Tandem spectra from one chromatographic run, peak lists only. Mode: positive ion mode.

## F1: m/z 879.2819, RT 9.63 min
productMz = [471.1050, 473.1052, 472.1076, 474.1072, 475.0993, 116.0541, 172.1176, 877.4330, 482.5296, 473.0455, 128.1530, 286.0415]
RelativeIntensity = [1.00, 0.49, 0.33, 0.13, 0.07, 0.05, 0.05, 0.04, 0.03, 0.03, 0.03, 0.03]

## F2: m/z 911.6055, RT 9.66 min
productMz = [577.5187, 162.0759, 575.4993, 578.5299, 576.4992, 334.0850, 579.5455, 339.2886, 171.1340, 505.3898, 163.0460, 210.8580, 605.5566, 164.0170, 512.1735, 373.3533, 409.2029, 257.1920, 428.3155, 201.8046, 367.3629, 909.3934]
RelativeIntensity = [1.00, 0.45, 0.43, 0.39, 0.34, 0.18, 0.16, 0.15, 0.14, 0.14, 0.14, 0.13, 0.13, 0.12, 0.12, 0.12, 0.12, 0.12, 0.11, 0.11, 0.11, 0.11]

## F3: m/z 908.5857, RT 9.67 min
productMz = [577.5175, 162.0781, 578.5236, 575.5055, 339.2962, 908.5915, 740.5230, 237.2253, 577.6522, 132.9220, 261.1729, 697.4758, 163.0818, 208.0016, 255.2066, 552.3524, 228.2436, 579.5277, 117.0712, 433.2042, 577.1221, 144.0639]
RelativeIntensity = [1.00, 0.83, 0.74, 0.71, 0.36, 0.31, 0.25, 0.17, 0.16, 0.16, 0.15, 0.15, 0.15, 0.15, 0.14, 0.14, 0.13, 0.13, 0.13, 0.13, 0.13, 0.13]

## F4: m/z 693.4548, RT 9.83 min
productMz = [693.4520, 549.4875, 551.5063, 691.5073, 552.5040, 505.3469, 351.2545, 367.3160, 550.4890, 109.1019, 321.2332, 335.2231, 349.2371, 339.1907, 281.1025, 338.3968, 97.1030, 365.2741, 79.0571, 423.3153, 254.2009, 352.2564]
RelativeIntensity = [1.00, 0.68, 0.63, 0.46, 0.36, 0.35, 0.31, 0.30, 0.29, 0.25, 0.24, 0.20, 0.19, 0.18, 0.17, 0.17, 0.17, 0.16, 0.16, 0.16, 0.15, 0.15]

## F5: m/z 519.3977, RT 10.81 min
productMz = [517.4208, 472.4145, 471.4199, 135.1199, 270.3233, 125.0978, 249.1341, 321.2980, 147.1150, 198.1256, 142.9427, 516.4109, 216.1970, 355.1758, 465.1027, 516.4951, 278.1813, 151.0712, 351.9913, 207.1371, 268.3047, 277.1777]
RelativeIntensity = [1.00, 0.99, 0.57, 0.56, 0.56, 0.55, 0.51, 0.48, 0.46, 0.45, 0.44, 0.44, 0.43, 0.43, 0.42, 0.41, 0.41, 0.40, 0.40, 0.39, 0.39, 0.39]

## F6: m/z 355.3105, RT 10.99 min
productMz = [355.3119, 158.0861, 77.0378, 182.0986, 114.0925, 107.0824, 291.1087, 284.2971, 80.9490, 148.0762, 294.1384, 179.1440, 183.1113, 213.1420, 130.0708, 172.0952, 216.1182, 120.0431, 149.9056, 312.2267, 185.1017, 353.3698]
RelativeIntensity = [1.00, 0.29, 0.15, 0.15, 0.11, 0.10, 0.10, 0.10, 0.09, 0.09, 0.09, 0.09, 0.09, 0.09, 0.09, 0.09, 0.09, 0.08, 0.08, 0.08, 0.08, 0.08]

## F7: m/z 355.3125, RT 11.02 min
productMz = [355.3127, 158.0857, 171.0939, 159.0908, 172.0997, 117.0693, 116.0520, 152.9729, 185.1124, 287.2921, 126.0065, 177.1673, 186.1117, 201.1305, 185.0853, 183.0923, 301.1890, 315.1670, 143.0601, 284.2511, 236.7850, 227.1492]
RelativeIntensity = [1.00, 0.28, 0.27, 0.19, 0.15, 0.07, 0.07, 0.07, 0.07, 0.06, 0.06, 0.06, 0.06, 0.06, 0.06, 0.06, 0.06, 0.06, 0.06, 0.06, 0.05, 0.05]

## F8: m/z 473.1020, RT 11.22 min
productMz = [172.1158, 471.1092, 473.1022, 286.0292, 116.0516, 471.3781, 284.8035, 429.1339, 134.0724, 168.1461, 184.8887, 124.0878, 164.0906, 431.3521, 398.7154, 226.0623, 152.0593, 123.1066, 305.0572, 336.2570, 362.3127, 195.7733]
RelativeIntensity = [1.00, 0.57, 0.50, 0.27, 0.23, 0.22, 0.19, 0.19, 0.18, 0.18, 0.18, 0.17, 0.17, 0.17, 0.17, 0.17, 0.17, 0.16, 0.16, 0.16, 0.16, 0.16]

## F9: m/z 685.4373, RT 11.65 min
productMz = [685.4379, 361.0296, 556.4502, 417.3333, 190.9018, 146.9105, 369.0313, 238.1335, 286.1838, 303.1214, 369.2032, 149.0893, 223.0791, 315.2279, 124.0863, 289.1794, 169.0401, 552.3129, 292.1923, 347.2237, 495.3567, 227.0271]
RelativeIntensity = [1.00, 0.15, 0.13, 0.12, 0.12, 0.12, 0.11, 0.11, 0.11, 0.11, 0.11, 0.11, 0.11, 0.11, 0.11, 0.11, 0.10, 0.10, 0.10, 0.10, 0.10, 0.10]

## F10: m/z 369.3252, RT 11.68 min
productMz = [369.3269, 158.0847, 268.2687, 213.1127, 163.1121, 327.2358, 119.0909, 123.0804, 137.0978, 90.0814, 107.0843, 173.1370, 207.1340, 235.0202, 175.0670, 171.0958, 215.1079, 328.2361, 149.9906, 170.0929, 178.0944, 161.1404]
RelativeIntensity = [1.00, 0.25, 0.22, 0.19, 0.18, 0.17, 0.17, 0.16, 0.16, 0.15, 0.15, 0.15, 0.15, 0.15, 0.14, 0.14, 0.14, 0.14, 0.13, 0.13, 0.13, 0.13]

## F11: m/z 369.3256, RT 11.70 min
productMz = [369.3270, 324.3227, 106.0952, 237.1919, 159.0956, 107.0596, 183.0869, 209.0869, 223.1762, 158.0893, 123.0474, 213.1148, 220.1782, 189.0846, 355.1418, 144.0785, 289.1278, 88.0722, 246.1529, 188.0665, 191.1787, 313.1657]
RelativeIntensity = [1.00, 0.23, 0.18, 0.18, 0.17, 0.16, 0.15, 0.15, 0.15, 0.14, 0.14, 0.14, 0.14, 0.14, 0.13, 0.13, 0.13, 0.13, 0.13, 0.12, 0.12, 0.12]

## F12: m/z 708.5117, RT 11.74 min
productMz = [551.3286, 607.3936, 663.4531, 664.4529, 608.3951, 552.3326, 665.4554, 496.2676, 495.2664, 687.4689, 553.3289, 608.5150, 564.5001, 647.8682, 177.1108, 371.2939, 481.1856, 607.5151, 364.1735, 261.1698, 247.2017, 226.2152]
RelativeIntensity = [1.00, 0.86, 0.62, 0.51, 0.47, 0.40, 0.22, 0.20, 0.17, 0.12, 0.10, 0.10, 0.10, 0.09, 0.09, 0.08, 0.08, 0.08, 0.08, 0.08, 0.08, 0.07]

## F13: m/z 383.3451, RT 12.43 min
productMz = [383.3439, 101.0744, 185.1099, 171.1214, 172.0968, 158.0853, 159.0907, 124.0906, 338.3394, 118.0630, 132.9957, 191.1542, 225.0394, 93.0718, 242.1219, 324.3268, 144.0835, 159.1160, 102.1283, 342.1672, 159.9948, 171.0907]
RelativeIntensity = [1.00, 0.09, 0.09, 0.08, 0.07, 0.06, 0.06, 0.06, 0.05, 0.05, 0.05, 0.04, 0.04, 0.04, 0.04, 0.04, 0.04, 0.04, 0.03, 0.03, 0.03, 0.03]

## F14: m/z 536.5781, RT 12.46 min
productMz = [536.5803, 109.1190, 392.2061, 102.0880, 163.0056, 282.3195, 282.2794, 121.0972, 254.2418, 101.0672, 285.2934, 426.7789, 432.3447, 534.3484, 227.0323, 492.3514, 172.1185, 258.7216, 438.3168, 124.0904, 401.2607, 464.5195]
RelativeIntensity = [1.00, 0.22, 0.22, 0.20, 0.19, 0.19, 0.18, 0.16, 0.16, 0.14, 0.14, 0.14, 0.14, 0.14, 0.13, 0.13, 0.13, 0.13, 0.13, 0.13, 0.13, 0.13]

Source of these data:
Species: Pseudomonas aeruginosa
Acquired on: maXis
Study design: Pseudomonas aeruginosa strains were grown as cultures with or without bicarbonate, and the agar medium was sampled at positions through its depth and width (3D sectioning) for metabolomics. The design compares several strains (PAO1, PA14, and two cystic fibrosis isolates) with and without bicarbonate, along with medium controls.
Sample: treatment: no bicarbonate (control); strain: PAO1
Data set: Bicarbonate and Pseudomonas 3D
Tags: 3D Microbial culture
